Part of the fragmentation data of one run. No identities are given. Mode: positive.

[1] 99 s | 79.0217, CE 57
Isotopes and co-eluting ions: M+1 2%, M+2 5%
major:
61.011	63.998	79.022
minor:
62.019	62.991

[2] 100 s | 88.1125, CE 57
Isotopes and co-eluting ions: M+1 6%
major:
88.113
minor:
60.081	70.066	77.043

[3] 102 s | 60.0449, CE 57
major:
60.045	60.081

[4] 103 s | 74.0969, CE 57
major:
74.097
minor:
56.050	57.034	57.070

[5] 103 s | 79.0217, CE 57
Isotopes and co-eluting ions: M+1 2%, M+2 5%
major:
61.011	63.998	79.022
minor:
62.019	62.991

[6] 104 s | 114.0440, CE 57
major:
72.045	86.072
minor:
83.893	104.082	114.044

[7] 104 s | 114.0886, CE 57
major:
86.072	104.082
minor:
72.045

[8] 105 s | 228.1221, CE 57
major:
114.066	115.070
minor:
86.072

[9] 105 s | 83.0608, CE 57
major:
83.061
minor:
55.055	56.050

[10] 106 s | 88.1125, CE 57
major:
88.113
minor:
57.045	60.081	70.066

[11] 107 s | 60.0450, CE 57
major:
60.045	60.064
minor:
60.081

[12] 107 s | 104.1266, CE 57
major:
58.066	60.081
minor:
59.074

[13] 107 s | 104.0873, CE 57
major:
58.066	60.081
minor:
59.074	104.086

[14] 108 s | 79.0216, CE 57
major:
61.011	63.998	79.022
minor:
62.019	62.990

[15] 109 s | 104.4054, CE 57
major:
58.066	60.081
minor:
59.074

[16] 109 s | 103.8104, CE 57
major:
58.066	60.081
minor:
59.073

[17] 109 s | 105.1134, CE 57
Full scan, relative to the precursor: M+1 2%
major:
61.085	105.111
minor:
58.066	59.069	60.081

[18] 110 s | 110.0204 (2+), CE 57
major:
87.004	96.010
minor:
51.854	53.066	55.056	58.299	90.948	91.167	107.511	113.964	118.461	121.385	131.974

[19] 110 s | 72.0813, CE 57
major:
72.081
minor:
53.039	55.055	56.050	57.058

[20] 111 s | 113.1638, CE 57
major:
50.048	68.050	70.066	96.045	96.081

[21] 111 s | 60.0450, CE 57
major:
60.045	60.064
minor:
60.081

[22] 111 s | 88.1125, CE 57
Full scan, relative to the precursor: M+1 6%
major:
88.113
minor:
53.039	59.909	60.081	70.066	71.050

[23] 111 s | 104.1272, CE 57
major:
58.066	60.081
minor:
59.073

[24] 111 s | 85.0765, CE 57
major:
85.076
minor:
68.050

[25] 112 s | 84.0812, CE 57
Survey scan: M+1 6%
major:
56.050	84.081
minor:
55.055	67.055	69.058

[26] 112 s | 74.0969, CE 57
major:
74.097
minor:
55.045	56.050	56.996	57.034	57.070

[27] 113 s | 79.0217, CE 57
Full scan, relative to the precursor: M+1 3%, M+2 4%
major:
61.011	63.998	79.022
minor:
62.019	62.991

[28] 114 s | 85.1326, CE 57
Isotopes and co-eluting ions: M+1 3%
major:
62.088

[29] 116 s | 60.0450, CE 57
major:
60.045	60.058	60.064

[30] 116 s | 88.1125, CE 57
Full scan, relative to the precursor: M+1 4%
major:
70.066	88.112
minor:
53.039	71.050

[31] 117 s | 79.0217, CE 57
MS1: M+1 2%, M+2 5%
major:
61.011	63.998	79.022
minor:
62.019	62.990

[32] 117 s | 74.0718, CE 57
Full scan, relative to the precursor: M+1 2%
major:
57.045	74.072

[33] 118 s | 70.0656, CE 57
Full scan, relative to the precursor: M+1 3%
major:
70.066
minor:
68.050

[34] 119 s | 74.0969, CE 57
major:
57.045
minor:
74.097

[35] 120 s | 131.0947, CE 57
major:
70.066	71.069
minor:
60.056	72.053	113.091

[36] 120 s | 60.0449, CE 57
major:
60.045	60.064

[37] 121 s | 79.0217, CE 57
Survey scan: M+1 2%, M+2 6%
major:
61.011	63.998	79.022
minor:
62.019	62.990

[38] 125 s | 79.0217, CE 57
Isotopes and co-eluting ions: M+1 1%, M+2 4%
major:
61.011	63.998	79.022
minor:
62.019	62.990

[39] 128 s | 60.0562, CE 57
major:
60.056
minor:
60.045	60.064

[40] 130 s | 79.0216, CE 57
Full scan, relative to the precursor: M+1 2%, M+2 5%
major:
61.011	63.998	79.022
minor:
62.019	62.990

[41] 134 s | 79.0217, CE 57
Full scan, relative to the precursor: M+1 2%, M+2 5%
major:
61.011	63.998	79.022
minor:
62.019	62.991

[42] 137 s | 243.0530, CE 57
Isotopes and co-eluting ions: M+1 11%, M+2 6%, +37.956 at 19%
major:
243.053
minor:
223.267

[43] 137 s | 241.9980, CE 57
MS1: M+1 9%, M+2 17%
major:
241.998
minor:
57.981	71.061	84.081	99.055	127.086	155.081	175.819	183.112

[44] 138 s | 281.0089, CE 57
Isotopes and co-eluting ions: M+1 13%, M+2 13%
major:
281.009

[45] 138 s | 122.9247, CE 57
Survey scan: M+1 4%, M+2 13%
major:
72.952	80.050	96.045

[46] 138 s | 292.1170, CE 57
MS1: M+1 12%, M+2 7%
major:
208.014	292.117
minor:
77.094	81.903

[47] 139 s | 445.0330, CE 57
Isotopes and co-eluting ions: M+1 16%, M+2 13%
major:
241.998
minor:
86.097

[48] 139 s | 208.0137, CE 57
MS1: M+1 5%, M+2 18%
major:
208.014
minor:
62.954	163.213

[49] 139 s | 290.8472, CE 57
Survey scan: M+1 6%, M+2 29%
major:
122.925
minor:
206.886

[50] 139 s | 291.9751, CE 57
major:
208.014
minor:
122.925	208.037

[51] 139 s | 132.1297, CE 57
major:
86.097

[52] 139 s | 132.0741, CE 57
major:
86.097

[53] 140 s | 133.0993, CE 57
major:
86.097	87.100

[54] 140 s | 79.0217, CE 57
major:
61.011	63.998	79.022
minor:
62.019	62.991

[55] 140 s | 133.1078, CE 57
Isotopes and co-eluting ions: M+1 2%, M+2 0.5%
major:
87.100
minor:
86.097

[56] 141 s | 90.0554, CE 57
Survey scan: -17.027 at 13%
major:
72.081	90.055

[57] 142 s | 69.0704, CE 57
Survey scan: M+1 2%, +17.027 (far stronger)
major:
53.003	53.039	67.055	69.070
minor:
51.457

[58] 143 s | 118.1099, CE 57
major:
58.066	59.074
minor:
118.107

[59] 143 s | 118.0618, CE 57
major:
58.066	59.074

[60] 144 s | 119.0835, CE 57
major:
58.066	59.069	59.073	60.077

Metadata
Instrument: Thermo Q Exactive HF hybrid Orbitrap
Run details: medium: Brain Heart Infusion; run type: medium control; material: bacterial growth medium; dose: 20 µM; treatment: vehicle (DMSO); chromatography: HILIC; ACQUITY UPLC BEH Amide (150 x 2.1mm,1.7um)
Title: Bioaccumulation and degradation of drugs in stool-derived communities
